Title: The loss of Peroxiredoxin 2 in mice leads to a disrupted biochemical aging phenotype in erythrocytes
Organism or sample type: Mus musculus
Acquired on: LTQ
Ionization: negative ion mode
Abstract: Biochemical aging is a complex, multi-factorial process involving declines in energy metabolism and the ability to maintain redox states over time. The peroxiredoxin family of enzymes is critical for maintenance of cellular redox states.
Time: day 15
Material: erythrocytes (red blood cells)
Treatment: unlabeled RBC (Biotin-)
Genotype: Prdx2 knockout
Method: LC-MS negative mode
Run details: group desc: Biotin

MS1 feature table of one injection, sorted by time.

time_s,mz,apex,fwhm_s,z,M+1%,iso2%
354,374.4,7.5e3,6,-,-,-
354,644.6,7.4e3,8,-,-,-
354,694.2,6.2e3,3,-,-,-
354,815.7,5.3e3,4,-,-,-
354,667.9,4.9e3,4,-,-,-
354,226.1,4.1e3,8,-,-,-
354,675.5,3.6e3,6,-,-,-
354,224.1,3.2e3,5,-,-,-
354,670.6,3.1e3,4,-,-,-
354,142.2,2.8e3,3,-,-,-
354,877.6,7.9e3,8,1,64,-
354,524.9,7.8e3,2,-,-,-
354,870.1,7.1e3,16,-,-,-
354,810.9,6.6e3,5,-,-,-
354,365.3,5.7e3,10,-,-,-
354,708.7,5.3e3,5,-,-,-
354,692.5,5.0e3,8,-,-,-
354,400.2,4.6e3,6,-,-,-
354,683.1,4.2e3,11,-,-,-
354,452.5,4.2e3,3,-,-,-
354,429.1,3.8e3,3,-,-,-
354,624.6,3.5e3,3,-,-,-
354,413.3,3.4e3,8,-,-,-
354,503.9,3.1e3,3,-,-,-
354,272.3,2.7e3,5,-,-,-
354,713.3,1.4e3,3,-,-,-
355,538.6,1.2e4,13,-,-,-
355,891.7,6.5e3,3,-,-,-
355,385.0,4.4e3,5,-,-,-
355,901.8,4.3e3,9,-,-,-
355,296.5,3.2e3,6,-,-,-
355,864.2,2.6e3,3,-,-,-
355,218.1,2.3e3,3,-,-,-
355,250.3,1.1e4,7,-,-,-
355,399.2,9.4e3,6,-,-,-
355,477.4,7.3e3,12,-,-,-
355,373.0,6.8e3,2,-,-,-
355,705.8,4.2e3,9,-,-,-
355,613.3,3.6e3,4,-,-,-
355,744.6,3.0e3,7,1,63,-
356,762.7,9.4e3,9,1,77,-
356,192.2,5.1e3,3,-,-,-
356,443.8,4.9e3,3,-,-,-
356,438.4,4.0e3,8,-,-,-
356,711.1,3.1e3,3,-,-,-
356,466.6,2.7e3,4,-,-,-
356,421.3,8.0e3,4,-,-,-
356,598.2,6.7e3,5,1,43,-
356,328.3,4.2e3,4,-,-,-
356,689.0,4.2e3,5,-,-,-
356,429.5,3.9e3,3,-,-,-
356,606.7,3.7e3,5,-,-,-
356,753.4,3.4e3,4,-,-,-
356,126.2,3.1e3,14,-,-,-
356,246.1,2.5e3,5,-,-,-
356,100.2,2.2e3,5,-,-,-
356,397.5,9.5e3,5,-,-,-
356,574.6,8.3e3,3,1,55,-
356,816.5,7.0e3,4,-,-,-
356,258.5,3.6e3,5,-,-,-
356,750.6,3.2e3,10,-,-,-
356,382.5,2.9e3,3,-,-,-
356,800.7,2.5e3,3,-,-,-
356,730.7,2.2e3,3,-,-,-
356,533.1,1.9e3,3,-,-,-
357,167.1,1.1e4,37,-,-,-
357,375.0,6.1e3,2,-,-,-
357,372.6,5.0e3,4,-,-,-
357,828.6,4.6e3,6,-,-,-
357,247.2,4.0e3,9,-,-,-
357,467.4,3.8e3,13,-,-,-
357,535.2,3.3e3,2,-,-,-
357,349.4,3.0e3,8,-,-,-
357,156.3,1.9e3,3,-,-,-
357,201.2,6.4e3,4,-,-,-
357,442.9,5.8e3,4,-,-,-
357,746.9,5.0e3,3,-,-,-
357,678.5,4.7e3,6,-,-,-
357,356.3,3.9e3,2,-,-,-
358,337.4,1.2e4,2,-,-,-
358,109.1,1.1e4,12,-,-,-
358,504.5,6.3e3,3,-,-,-
358,338.5,6.2e3,3,-,-,-
358,385.5,4.7e3,3,-,-,-
358,902.9,4.4e3,6,-,-,-
358,461.5,4.2e3,4,-,-,-
358,383.4,3.6e3,4,-,-,-
358,677.6,3.5e3,11,-,-,-
358,322.4,2.8e3,6,-,-,-
358,765.6,2.6e3,3,-,-,-
358,893.0,2.5e3,5,-,-,-
358,398.7,1.2e4,14,-,-,-
358,595.1,1.2e4,2,-,-,-
358,689.8,8.2e3,4,-,-,-
358,903.7,7.1e3,5,1,48,-
358,721.4,5.1e3,3,-,-,-
358,508.9,4.8e3,5,-,-,-
358,522.5,4.5e3,10,-,-,-
358,553.0,3.4e3,2,-,-,-
358,371.2,3.0e3,3,-,-,-
